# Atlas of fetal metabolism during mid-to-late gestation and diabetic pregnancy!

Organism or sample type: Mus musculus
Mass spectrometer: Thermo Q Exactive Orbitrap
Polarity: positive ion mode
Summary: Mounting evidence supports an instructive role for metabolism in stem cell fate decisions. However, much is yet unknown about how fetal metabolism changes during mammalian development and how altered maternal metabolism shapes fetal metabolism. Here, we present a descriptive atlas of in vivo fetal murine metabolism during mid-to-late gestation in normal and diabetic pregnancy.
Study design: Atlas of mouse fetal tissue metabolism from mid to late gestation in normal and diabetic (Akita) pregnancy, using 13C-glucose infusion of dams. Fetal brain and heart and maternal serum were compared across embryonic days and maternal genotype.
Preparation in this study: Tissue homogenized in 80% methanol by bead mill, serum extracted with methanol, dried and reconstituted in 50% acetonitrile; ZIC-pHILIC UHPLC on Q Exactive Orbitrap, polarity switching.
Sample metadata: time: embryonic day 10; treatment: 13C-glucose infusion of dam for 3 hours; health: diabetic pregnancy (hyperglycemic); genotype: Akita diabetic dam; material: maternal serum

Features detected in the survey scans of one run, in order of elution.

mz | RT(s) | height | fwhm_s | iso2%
168.0685 | 760 | 1.0e4 | 150 | -
357.9716 | 760 | 9.9e3 | 73 | -
280.9341 | 760 | 9.1e3 | 76 | -
201.1590 | 760 | 7.9e3 | 240 | -
175.1416 | 764 | 2.3e5 | 17 | -
175.1248 | 764 | 1.4e5 | 27 | -
212.0125 | 764 | 4.0e4 | 24 | -
175.1381 | 764 | 3.7e4 | 34 | -
144.9818 | 764 | 3.4e4 | 257 | -
253.0953 | 764 | 2.3e4 | 30 | -
212.1028 | 764 | 2.1e4 | 79 | -
176.0945 | 764 | 2.1e4 | 24 | -
897.8273 | 764 | 1.7e4 | 14 | -
235.0972 | 764 | 1.4e4 | 20 | -
192.1589 | 764 | 1.1e4 | 246 | -
193.1329 | 764 | 1.0e4 | 240 | -
191.1100 | 764 | 1.0e4 | 181 | -
189.1478 | 764 | 8.8e3 | 47 | -
194.1381 | 764 | 8.4e3 | 220 | -
180.1013 | 764 | 7.8e3 | 66 | -
115.0754 | 764 | 7.6e3 | 236 | -
145.0967 | 764 | 7.6e3 | 202 | -
175.1514 | 767 | 4.2e4 | 27 | -
391.9590 | 767 | 2.9e4 | 132 | -
172.0963 | 767 | 1.5e4 | 257 | -
177.1116 | 767 | 1.4e4 | 288 | -
212.1080 | 767 | 1.2e4 | 226 | -
153.1270 | 767 | 1.0e4 | 364 | -
401.2461 | 767 | 8.1e3 | 237 | -
184.9656 | 767 | 7.2e3 | 80 | -
175.0556 | 770 | 7.7e4 | 17 | -
175.0594 | 770 | 5.4e4 | 21 | -
396.9146 | 770 | 3.2e4 | 119 | -
243.1366 | 770 | 1.3e4 | 27 | -
212.0525 | 770 | 1.1e4 | 27 | -
277.1980 | 770 | 1.0e4 | 247 | -
295.9718 | 774 | 1.3e4 | 90 | -
270.1802 | 774 | 1.2e4 | 20 | -
300.9275 | 774 | 1.1e4 | 70 | -
324.8976 | 774 | 1.1e4 | 66 | -
257.1678 | 774 | 8.9e3 | 230 | -
202.1066 | 774 | 6.7e3 | 206 | -
421.3203 | 774 | 6.1e3 | 209 | -
313.9820 | 777 | 2.9e4 | 150 | -
244.9319 | 777 | 2.1e4 | 115 | -
146.9799 | 777 | 1.6e4 | 285 | -
336.9139 | 777 | 1.5e4 | 14 | -
212.1147 | 777 | 1.4e4 | 27 | -
302.9158 | 777 | 9.6e3 | 97 | -
189.1227 | 777 | 9.4e3 | 42 | -
189.1415 | 777 | 8.5e3 | 21 | -
500.8880 | 777 | 7.5e3 | 56 | -
330.0718 | 777 | 7.2e3 | 141 | -
235.1167 | 777 | 7.0e3 | 199 | -
344.8909 | 777 | 6.7e3 | 119 | -
136.0753 | 777 | 6.6e3 | 203 | -
198.1485 | 777 | 5.7e3 | 70 | -
189.0643 | 781 | 2.1e4 | 17 | -
144.1127 | 781 | 1.4e4 | 21 | -
190.0493 | 781 | 1.4e4 | 371 | -
189.1430 | 781 | 1.3e4 | 21 | -
380.8929 | 781 | 1.2e4 | 90 | -
204.1224 | 781 | 9.6e3 | 240 | -
397.9146 | 781 | 8.9e3 | 60 | -
390.9625 | 781 | 8.3e3 | 126 | -
338.8828 | 781 | 7.3e3 | 84 | -
317.9410 | 781 | 6.9e3 | 91 | -
362.9269 | 781 | 6.1e3 | 28 | -
181.0894 | 781 | 5.9e3 | 147 | -
190.1313 | 784 | 3.1e4 | 21 | -
211.1161 | 784 | 3.0e4 | 24 | -
262.9428 | 784 | 9.8e3 | 87 | -
312.9857 | 784 | 7.4e3 | 102 | -
134.0445 | 784 | 7.4e3 | 206 | -
392.9586 | 784 | 6.5e3 | 95 | -
233.0978 | 784 | 6.3e3 | 14 | -
189.1047 | 787 | 1.6e4 | 21 | -
257.1484 | 787 | 1.5e4 | 80 | -
189.2025 | 787 | 1.4e4 | 21 | -
202.1433 | 787 | 6.7e3 | 213 | -
314.9817 | 787 | 5.8e3 | 46 | -
197.1530 | 787 | 4.7e3 | 32 | -
147.0761 | 791 | 2.0e4 | 201 | -
309.0932 | 791 | 8.7e3 | 102 | -
177.0856 | 791 | 5.5e3 | 196 | -
236.1119 | 791 | 4.5e3 | 56 | -
322.9089 | 794 | 3.0e4 | 143 | -
318.9375 | 794 | 2.2e4 | 181 | -
142.0859 | 794 | 1.3e4 | 243 | -
395.9181 | 794 | 8.9e3 | 109 | -
434.0369 | 794 | 8.7e3 | 133 | -
189.1479 | 794 | 6.3e3 | 193 | -
171.0530 | 794 | 5.9e3 | 102 | -
522.8695 | 794 | 5.5e3 | 28 | -
169.0855 | 794 | 5.1e3 | 32 | -
239.1482 | 794 | 4.2e3 | 21 | -
215.0155 | 798 | 9.5e4 | 119 | 11
176.9610 | 798 | 1.1e4 | 181 | -
399.8894 | 798 | 8.9e3 | 164 | -
416.0263 | 798 | 7.2e3 | 105 | -
274.2728 | 798 | 5.2e3 | 95 | -
157.0967 | 802 | 7.6e3 | 219 | -
331.0009 | 802 | 4.9e3 | 53 | -
240.9241 | 802 | 4.1e3 | 32 | -
212.1279 | 805 | 4.0e4 | 66 | -
104.0821 | 805 | 6.1e3 | 32 | -
118.0502 | 805 | 6.0e3 | 165 | -
278.9022 | 805 | 5.7e3 | 53 | -
209.0724 | 805 | 4.8e3 | 21 | -
194.0977 | 805 | 4.7e3 | 22 | -
331.1720 | 805 | 4.3e3 | 18 | -
400.8862 | 809 | 3.0e4 | 185 | -
321.9126 | 809 | 7.9e3 | 171 | -
244.1169 | 809 | 7.4e3 | 196 | -
218.0254 | 809 | 4.4e3 | 57 | -
469.9360 | 809 | 4.3e3 | 21 | -
193.9877 | 816 | 5.5e3 | 60 | -
212.0531 | 819 | 9.8e3 | 32 | -
171.0885 | 819 | 6.8e3 | 46 | -
127.0752 | 823 | 5.2e3 | 63 | -
226.1793 | 823 | 4.0e3 | 28 | -
315.0786 | 826 | 2.8e5 | 88 | -
76.0398 | 826 | 5.6e4 | 181 | -
212.1049 | 826 | 2.6e4 | 126 | -
230.9896 | 826 | 1.1e4 | 98 | -
294.1002 | 826 | 1.0e4 | 32 | -
246.1327 | 826 | 1.0e4 | 209 | -
200.1276 | 826 | 6.7e3 | 192 | -
129.0656 | 826 | 5.6e3 | 192 | -
259.9362 | 826 | 5.4e3 | 14 | -
382.1988 | 826 | 5.4e3 | 74 | -
161.0917 | 826 | 5.3e3 | 63 | -
95.0606 | 826 | 5.2e3 | 186 | -
316.9268 | 826 | 5.1e3 | 14 | -
160.0600 | 826 | 4.9e3 | 92 | -
286.2002 | 826 | 4.4e3 | 25 | -
157.0797 | 826 | 4.0e3 | 35 | -
257.9318 | 830 | 3.3e5 | 21 | -
262.8872 | 830 | 1.2e5 | 21 | -
274.9583 | 830 | 1.0e5 | 21 | -
279.9137 | 830 | 6.9e4 | 21 | -
284.8690 | 830 | 5.6e4 | 21 | -
434.8903 | 830 | 4.8e4 | 21 | -
417.8636 | 830 | 2.0e4 | 21 | -
439.8457 | 830 | 1.9e4 | 21 | -
325.8955 | 830 | 1.8e4 | 25 | -
306.8509 | 830 | 1.6e4 | 21 | -
300.8429 | 830 | 1.2e4 | 25 | -
278.8610 | 830 | 1.1e4 | 21 | -
469.0187 | 830 | 9.5e3 | 18 | -
342.2008 | 830 | 9.1e3 | 134 | -
473.9742 | 830 | 8.5e3 | 18 | -
495.8465 | 830 | 7.2e3 | 18 | -
163.0748 | 830 | 4.6e3 | 77 | -
444.8009 | 833 | 8.9e3 | 14 | -
490.8913 | 833 | 6.9e3 | 18 | -
514.8566 | 833 | 5.3e3 | 25 | -
235.0918 | 833 | 5.2e3 | 60 | -
150.0757 | 837 | 6.4e3 | 203 | -
223.9791 | 837 | 4.7e3 | 32 | -
337.8977 | 841 | 2.3e5 | 21 | -
354.9242 | 841 | 1.6e5 | 21 | -
359.8796 | 841 | 7.1e4 | 25 | -
342.8531 | 841 | 7.1e4 | 21 | -
364.8350 | 841 | 5.8e4 | 25 | -
212.0620 | 841 | 3.7e4 | 132 | -
315.1571 | 841 | 2.6e4 | 198 | -
386.8167 | 841 | 1.8e4 | 21 | -
141.1131 | 841 | 1.3e4 | 306 | -
136.0424 | 841 | 1.2e4 | 160 | -
148.0600 | 841 | 9.2e3 | 209 | -
380.8087 | 841 | 8.2e3 | 14 | -
212.1110 | 841 | 7.5e3 | 185 | -
251.0689 | 841 | 6.6e3 | 99 | -
220.1770 | 841 | 5.4e3 | 116 | -
204.1590 | 841 | 4.7e3 | 46 | -
174.1484 | 841 | 4.3e3 | 25 | -
314.1696 | 841 | 4.3e3 | 28 | -
200.1639 | 841 | 4.1e3 | 57 | -
284.1957 | 844 | 1.4e4 | 175 | -
212.1371 | 844 | 1.3e4 | 109 | -
474.8702 | 844 | 8.1e3 | 14 | -
212.0499 | 844 | 6.7e3 | 28 | -
117.1022 | 844 | 6.2e3 | 206 | -
104.0592 | 844 | 5.3e3 | 116 | -
226.1067 | 844 | 4.9e3 | 71 | -
296.2572 | 844 | 4.0e3 | 25 | -
158.9215 | 851 | 1.1e4 | 216 | -
104.0426 | 851 | 7.4e3 | 106 | -
81.0174 | 851 | 6.5e3 | 203 | -
309.1644 | 851 | 5.1e3 | 60 | -
241.0851 | 851 | 4.1e3 | 28 | -
354.0346 | 855 | 8.7e3 | 192 | -
168.0957 | 855 | 5.8e3 | 151 | -
193.9877 | 855 | 5.2e3 | 21 | -
188.0913 | 855 | 4.5e3 | 32 | -
240.9242 | 855 | 4.4e3 | 21 | -
300.2003 | 855 | 4.4e3 | 71 | -
220.9245 | 858 | 2.7e4 | 199 | -
332.0529 | 858 | 8.2e3 | 164 | -
126.0548 | 858 | 4.9e3 | 67 | -
253.9664 | 858 | 4.8e3 | 21 | -
212.0137 | 862 | 3.3e4 | 85 | -
242.1571 | 862 | 5.2e3 | 106 | -
215.1569 | 862 | 4.1e3 | 49 | -
142.9477 | 865 | 8.6e4 | 226 | -
173.1164 | 865 | 7.6e3 | 230 | -
144.1379 | 865 | 5.8e3 | 203 | -
105.0741 | 869 | 2.0e4 | 233 | -
198.9428 | 869 | 1.2e4 | 191 | -
167.1062 | 869 | 7.4e3 | 210 | -
157.0855 | 869 | 6.0e3 | 203 | -
186.1233 | 869 | 5.0e3 | 95 | -
84.0448 | 869 | 4.7e3 | 81 | -
181.1217 | 869 | 4.1e3 | 35 | -
212.0739 | 876 | 1.2e4 | 53 | -
212.1156 | 876 | 1.2e4 | 28 | -
274.1750 | 876 | 6.9e3 | 140 | -
160.1076 | 876 | 4.7e3 | 46 | -
196.0800 | 879 | 8.5e3 | 203 | -
138.0546 | 879 | 4.3e3 | 60 | -
122.0810 | 883 | 4.3e4 | 240 | -
203.0520 | 883 | 1.9e4 | 126 | -
308.9985 | 883 | 8.1e3 | 94 | -
209.0723 | 883 | 7.2e3 | 115 | -
171.0883 | 883 | 6.7e3 | 105 | -
367.9099 | 883 | 6.5e3 | 98 | -
262.1428 | 883 | 6.4e3 | 196 | -
190.1433 | 883 | 6.0e3 | 175 | -
412.8861 | 883 | 5.6e3 | 73 | -
169.0854 | 883 | 5.4e3 | 140 | -
262.1230 | 883 | 5.1e3 | 84 | -
334.9104 | 883 | 4.6e3 | 67 | -
188.0913 | 883 | 4.5e3 | 97 | -
195.9766 | 886 | 5.8e3 | 122 | -
151.0862 | 886 | 5.0e3 | 98 | -
257.9665 | 890 | 1.1e4 | 133 | -
270.1801 | 890 | 4.2e3 | 18 | -
427.9304 | 893 | 7.0e3 | 116 | -
556.8518 | 893 | 4.3e3 | 21 | -
375.9358 | 897 | 3.9e4 | 126 | -
331.9430 | 897 | 8.7e3 | 144 | -
194.0976 | 897 | 8.3e3 | 108 | -
377.9237 | 897 | 6.2e3 | 115 | -
212.0599 | 900 | 3.6e4 | 80 | -
257.1521 | 900 | 2.3e4 | 105 | -
545.9966 | 900 | 1.2e4 | 98 | -
294.0240 | 900 | 1.1e4 | 122 | -
117.0698 | 900 | 9.4e3 | 247 | -
414.8751 | 900 | 7.1e3 | 98 | -
201.1117 | 900 | 6.3e3 | 193 | -
251.0535 | 900 | 6.2e3 | 101 | -
177.0541 | 900 | 6.2e3 | 203 | -
118.0724 | 900 | 5.8e3 | 161 | -
275.9555 | 900 | 5.7e3 | 83 | -
313.9325 | 900 | 5.7e3 | 98 | -
379.8982 | 900 | 5.4e3 | 87 | -
225.1223 | 900 | 4.7e3 | 80 | -
250.1793 | 900 | 4.1e3 | 25 | -
346.9806 | 904 | 4.7e4 | 112 | 12
198.0004 | 904 | 4.1e4 | 154 | -
261.1200 | 904 | 3.9e4 | 192 | -
212.0838 | 904 | 3.3e4 | 257 | -
174.0004 | 904 | 2.1e4 | 133 | -
432.8858 | 904 | 1.3e4 | 130 | -
277.0938 | 904 | 1.0e4 | 140 | -
352.9700 | 904 | 9.9e3 | 94 | -
223.9792 | 904 | 8.2e3 | 105 | -
142.9383 | 904 | 7.6e3 | 189 | -
355.9434 | 904 | 6.5e3 | 112 | -
541.0412 | 904 | 6.3e3 | 73 | -
347.9647 | 904 | 5.7e3 | 66 | -
197.0163 | 907 | 8.2e4 | 147 | -
297.9590 | 907 | 5.0e4 | 161 | -
250.9933 | 907 | 4.3e4 | 122 | -
373.9436 | 907 | 2.2e4 | 108 | -
173.0164 | 907 | 1.9e4 | 126 | -
256.9826 | 907 | 1.5e4 | 129 | -
216.0473 | 907 | 1.2e4 | 136 | -
280.9826 | 907 | 1.1e4 | 129 | -
240.0471 | 907 | 1.0e4 | 151 | -
313.9536 | 907 | 9.7e3 | 112 | -
199.9795 | 907 | 8.6e3 | 119 | -
334.9597 | 907 | 7.1e3 | 87 | -
155.9897 | 907 | 7.0e3 | 129 | -
278.9022 | 907 | 6.5e3 | 105 | -
156.0022 | 907 | 6.2e3 | 94 | -
216.1588 | 907 | 4.1e3 | 27 | -
351.9359 | 911 | 5.6e4 | 119 | -
274.9930 | 911 | 3.8e4 | 136 | -
212.0860 | 911 | 3.4e4 | 230 | -
212.1263 | 911 | 3.4e4 | 17 | -
378.8990 | 911 | 3.2e4 | 119 | -
251.9772 | 911 | 2.9e4 | 136 | -
235.0796 | 911 | 2.6e4 | 240 | -
370.9805 | 911 | 2.6e4 | 130 | -
269.0036 | 911 | 1.8e4 | 112 | -
311.9437 | 911 | 1.4e4 | 112 | -
454.8672 | 911 | 1.3e4 | 115 | -
221.0162 | 911 | 1.3e4 | 147 | -
275.9771 | 911 | 1.0e4 | 140 | -
173.1280 | 911 | 7.5e3 | 209 | -
289.9328 | 911 | 6.0e3 | 80 | -
471.8816 | 911 | 5.5e3 | 38 | -
447.9238 | 911 | 5.4e3 | 87 | -
206.1018 | 911 | 5.2e3 | 59 | -
335.9435 | 911 | 4.8e3 | 63 | -
300.2003 | 911 | 4.7e3 | 27 | -
390.0114 | 911 | 4.5e3 | 52 | -
193.0942 | 914 | 9.5e4 | 108 | -
212.1753 | 914 | 3.5e4 | 42 | -
452.8788 | 914 | 2.8e4 | 105 | -
277.9564 | 914 | 1.6e4 | 119 | -
218.9355 | 914 | 7.6e3 | 186 | -
316.9899 | 914 | 6.5e3 | 98 | -
572.8239 | 914 | 6.1e3 | 34 | -
204.0552 | 914 | 5.4e3 | 94 | -
118.1200 | 914 | 5.1e3 | 38 | -
209.0681 | 918 | 4.6e4 | 108 | -
233.9669 | 918 | 2.2e4 | 119 | -
352.9195 | 918 | 8.1e3 | 115 | -
180.0022 | 918 | 5.7e3 | 83 | -
445.0535 | 918 | 4.5e3 | 49 | -
434.8654 | 921 | 7.8e3 | 119 | -
150.0262 | 921 | 5.6e3 | 182 | -
394.9667 | 921 | 5.4e3 | 80 | -
180.1012 | 921 | 4.6e3 | 27 | -
278.2104 | 921 | 4.6e3 | 91 | -
212.1151 | 924 | 1.0e4 | 45 | -
252.0481 | 924 | 5.9e3 | 115 | -
288.2521 | 924 | 3.9e3 | 35 | -
124.0391 | 928 | 4.0e3 | 55 | -
273.9590 | 931 | 6.6e4 | 122 | -
274.9429 | 931 | 2.3e4 | 122 | -
236.0722 | 931 | 1.7e4 | 320 | -
496.8681 | 931 | 6.9e3 | 84 | -
235.9768 | 931 | 6.2e3 | 105 | -
374.9019 | 935 | 4.7e4 | 115 | -
418.8914 | 935 | 4.5e4 | 108 | -
202.0680 | 935 | 4.2e4 | 122 | -
208.0883 | 935 | 1.4e4 | 112 | -
120.0235 | 935 | 1.1e4 | 140 | -
476.8504 | 935 | 1.0e4 | 98 | -
215.0758 | 935 | 8.9e3 | 196 | -
538.8372 | 935 | 8.6e3 | 98 | -
390.8755 | 935 | 8.2e3 | 115 | -
450.0087 | 935 | 6.7e3 | 112 | -
275.9424 | 935 | 5.9e3 | 112 | -
376.9362 | 935 | 5.7e3 | 115 | -
135.0801 | 935 | 5.4e3 | 112 | -
299.9557 | 935 | 5.3e3 | 59 | -
376.8895 | 935 | 5.2e3 | 31 | -
126.0524 | 938 | 2.2e4 | 83 | -
438.8388 | 938 | 1.5e4 | 90 | -
212.0528 | 938 | 9.3e3 | 126 | -
232.1173 | 938 | 4.6e3 | 25 | -
104.0423 | 938 | 4.4e3 | 48 | -
585.9885 | 938 | 4.4e3 | 35 | -
187.1323 | 938 | 4.2e3 | 38 | -
204.1590 | 938 | 4.0e3 | 28 | -
116.1069 | 938 | 3.8e3 | 49 | -
536.8608 | 942 | 1.3e4 | 90 | -
222.9455 | 942 | 9.1e3 | 101 | -
298.9584 | 942 | 5.5e3 | 73 | -
143.0392 | 945 | 1.4e5 | 175 | -
250.0500 | 945 | 7.6e4 | 126 | -
119.0395 | 945 | 7.3e4 | 150 | -
212.0118 | 945 | 3.4e4 | 80 | -
180.9035 | 945 | 1.2e4 | 199 | -
458.8840 | 945 | 1.2e4 | 55 | -
140.9587 | 945 | 1.1e4 | 199 | -
178.9681 | 945 | 9.4e3 | 76 | -
522.8213 | 945 | 8.1e3 | 45 | -
240.9175 | 945 | 7.9e3 | 112 | -
203.0713 | 945 | 7.6e3 | 108 | -
462.8807 | 945 | 7.5e3 | 101 | -
158.1647 | 945 | 7.4e3 | 42 | -
218.1380 | 945 | 6.4e3 | 196 | -
118.0520 | 945 | 6.2e3 | 66 | -
331.0007 | 945 | 5.1e3 | 55 | -
296.9249 | 949 | 3.8e4 | 90 | -
300.9214 | 949 | 1.5e4 | 105 | -
378.8728 | 949 | 1.5e4 | 52 | -
142.0261 | 949 | 1.2e4 | 45 | -
242.9063 | 949 | 1.1e4 | 132 | -
162.0701 | 949 | 1.1e4 | 146 | -
198.1484 | 949 | 5.2e3 | 45 | -
204.0747 | 949 | 4.6e3 | 38 | -
620.8426 | 949 | 4.1e3 | 21 | -
239.0131 | 949 | 3.9e3 | 35 | -
218.0417 | 952 | 7.8e3 | 98 | -
335.1563 | 952 | 5.5e3 | 94 | -
195.9823 | 956 | 3.3e4 | 111 | -
212.1293 | 956 | 2.9e4 | 93 | -
159.9952 | 956 | 1.3e4 | 79 | -
384.9038 | 956 | 1.1e4 | 73 | -
188.0265 | 956 | 8.9e3 | 55 | -
160.9009 | 956 | 7.9e3 | 119 | -
272.0319 | 956 | 6.1e3 | 94 | -
207.1236 | 956 | 4.5e3 | 31 | -
